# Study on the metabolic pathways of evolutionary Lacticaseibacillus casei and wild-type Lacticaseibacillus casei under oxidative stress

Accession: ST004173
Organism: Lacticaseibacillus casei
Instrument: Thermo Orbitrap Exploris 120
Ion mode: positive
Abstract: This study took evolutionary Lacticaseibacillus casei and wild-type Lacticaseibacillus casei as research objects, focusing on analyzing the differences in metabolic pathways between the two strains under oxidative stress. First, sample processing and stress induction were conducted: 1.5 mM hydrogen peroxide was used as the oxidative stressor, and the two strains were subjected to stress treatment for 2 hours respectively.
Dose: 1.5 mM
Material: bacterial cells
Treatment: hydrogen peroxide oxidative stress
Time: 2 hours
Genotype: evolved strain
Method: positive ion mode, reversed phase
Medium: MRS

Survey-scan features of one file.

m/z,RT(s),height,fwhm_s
622.907,398,3.2e6,4
619.527,398,2.1e6,69
871.574,398,1.9e6,11
892.584,398,3.9e6,11
873.048,398,3.2e6,12
895.061,398,2.8e6,12
754.568,398,2.4e6,5
917.074,398,2.4e6,12
893.587,399,1.9e6,12
380.316,399,2.5e6,3
73.065,399,3.9e6,3
851.035,399,3.6e6,12
600.894,400,4.4e6,5
849.561,400,2.3e6,12
598.416,400,6.6e6,5
870.570,401,4.4e6,12
807.009,401,4.0e6,13
598.918,401,3.9e6,5
662.440,401,2.1e6,4
826.544,401,4.9e6,12
804.531,401,4.8e6,12
848.557,401,4.4e6,13
873.551,401,3.9e6,11
783.020,401,3.8e6,13
656.619,401,2.4e6,55
643.406,401,2.0e6,5
868.600,401,1.9e6,9
614.484,401,1.9e6,7
851.536,401,3.5e6,11
829.022,402,4.2e6,12
576.402,403,7.6e6,4
473.318,403,4.0e6,6
620.891,403,4.0e6,4
805.535,403,2.4e6,12
578.880,403,6.1e6,4
824.573,403,2.3e6,7
784.996,403,3.6e6,13
807.510,403,3.4e6,12
518.376,404,2.5e6,5
805.033,404,4.3e6,12
760.505,404,4.3e6,12
554.390,405,8.1e6,8
556.867,405,6.9e6,8
576.865,405,5.9e6,5
570.457,405,2.6e6,8
559.345,405,2.1e6,5
782.518,405,4.8e6,13
740.970,405,3.1e6,11
780.547,405,2.8e6,7
736.517,405,2.3e6,7
300.290,405,2.1e6,4
762.983,406,3.3e6,13
526.431,406,3.1e6,8
622.446,406,2.1e6,4
716.981,406,2.0e6,12
718.956,406,2.4e6,12
738.492,407,3.7e6,12
598.917,407,2.4e6,4
694.466,407,1.9e6,12
692.493,407,1.9e6,7
534.854,407,6.2e6,9
682.634,407,4.6e6,66
482.405,407,2.9e6,8
618.518,407,2.3e6,42
428.316,407,2.3e6,3
337.274,407,2.2e6,48
487.360,407,1.9e6,8
662.440,408,3.9e6,3
716.479,408,3.1e6,9
664.917,408,2.9e6,3
537.332,408,2.3e6,7
443.334,408,2.2e6,8
438.379,408,2.3e6,8
642.904,409,4.2e6,3
640.427,409,5.3e6,3
600.432,409,2.9e6,5
602.909,409,2.2e6,4
618.413,410,9.3e6,3
532.376,410,7.6e6,8
620.891,410,6.3e6,3
706.496,410,6.6e6,2
596.400,411,1.4e7,3
598.878,411,9.4e6,3
394.331,411,5.8e6,3
101.071,411,1.2e7,62
578.418,411,4.5e6,4
510.363,411,3.8e6,6
580.896,411,3.1e6,5
601.356,411,2.3e6,4
512.841,412,5.9e6,7
565.874,412,2.1e6,3
576.865,412,1.2e7,3
963.623,412,5.5e6,6
579.342,412,3.3e6,3
642.443,412,2.5e6,3
958.667,412,9.3e6,6
490.828,412,2.5e6,6
554.852,413,1.4e7,3
557.329,413,4.7e6,3
964.626,413,2.9e6,5
543.861,413,2.5e6,3
469.313,413,6.2e6,3
464.358,413,6.0e6,3
620.429,413,3.7e6,3
521.848,413,2.8e6,3
915.644,414,6.5e6,6
556.405,414,5.3e6,4
622.907,414,2.4e6,3
532.839,414,1.3e7,3
530.361,414,1.2e7,3
919.596,414,8.5e6,6
535.316,414,4.5e6,3
598.416,414,6.0e6,3
558.883,414,4.3e6,4
600.893,414,4.0e6,3
510.825,415,6.3e6,3
508.348,415,3.5e6,3
513.303,415,3.1e6,3
491.321,415,2.1e6,2
576.402,415,7.8e6,3
578.880,415,5.2e6,3
998.662,415,5.1e6,3
73.717,415,2.5e6,55
78.724,416,2.0e6,39
723.486,416,3.5e6,57
124.087,416,8.9e6,62
763.517,416,5.0e6,6
556.867,417,7.8e6,3
617.514,417,5.2e6,43
534.392,417,5.1e6,5
618.487,417,3.0e6,51
618.451,417,2.8e6,53
73.717,417,2.7e6,1
78.724,417,2.4e6,9
537.370,417,2.3e6,4
75.609,417,2.1e6,34
554.390,417,9.4e6,3
590.456,417,2.6e6,35
688.608,417,2.5e6,31
724.489,417,1.9e6,32
938.643,417,3.1e6,3
545.876,417,2.3e6,3
536.870,418,3.8e6,5
313.274,418,2.9e6,93
534.893,418,2.7e6,4
235.132,418,2.5e6,3
532.376,418,1.1e7,3
534.854,418,9.7e6,3
523.863,418,3.2e6,3
894.618,418,2.9e6,3
515.356,418,2.5e6,6
512.379,418,2.5e6,6
849.557,418,2.1e6,3
537.332,419,2.7e6,3
526.341,419,1.9e6,3
512.841,419,7.6e6,3
510.363,419,5.1e6,4
515.319,419,2.8e6,4
850.592,419,2.7e6,3
73.717,420,3.0e6,13
501.850,420,2.5e6,3
778.531,420,1.4e7,4
124.087,420,8.8e6,1
302.196,420,4.8e6,2
246.134,420,3.6e6,2
806.566,420,2.5e6,3
963.623,421,1.1e7,3
482.315,421,2.0e6,3
734.505,421,7.4e6,3
493.306,421,3.9e6,3
695.434,421,7.7e6,3
514.857,421,3.4e6,6
490.828,422,6.0e6,3
124.087,422,9.4e6,5
690.479,422,3.2e6,3
651.408,422,3.2e6,3
270.279,422,1.0e7,3
144.982,422,4.4e6,86
962.698,422,6.1e6,4
545.345,422,4.4e6,5
967.654,422,3.4e6,5
471.293,422,2.6e6,3
495.322,422,1.9e6,4
540.389,423,2.6e6,3
496.363,423,2.3e6,3
492.844,423,3.5e6,4
853.588,423,2.8e6,3
898.649,424,2.3e6,3
716.490,424,1.9e6,3
562.431,424,3.2e6,4
336.290,424,4.1e6,3
91.844,425,2.1e6,2
809.562,425,3.1e6,3
602.456,425,2.5e6,50
523.361,425,5.1e6,6
518.405,425,3.1e6,4
854.623,425,2.9e6,3
474.379,425,2.4e6,4
601.519,425,2.1e6,55
918.672,426,9.4e6,5
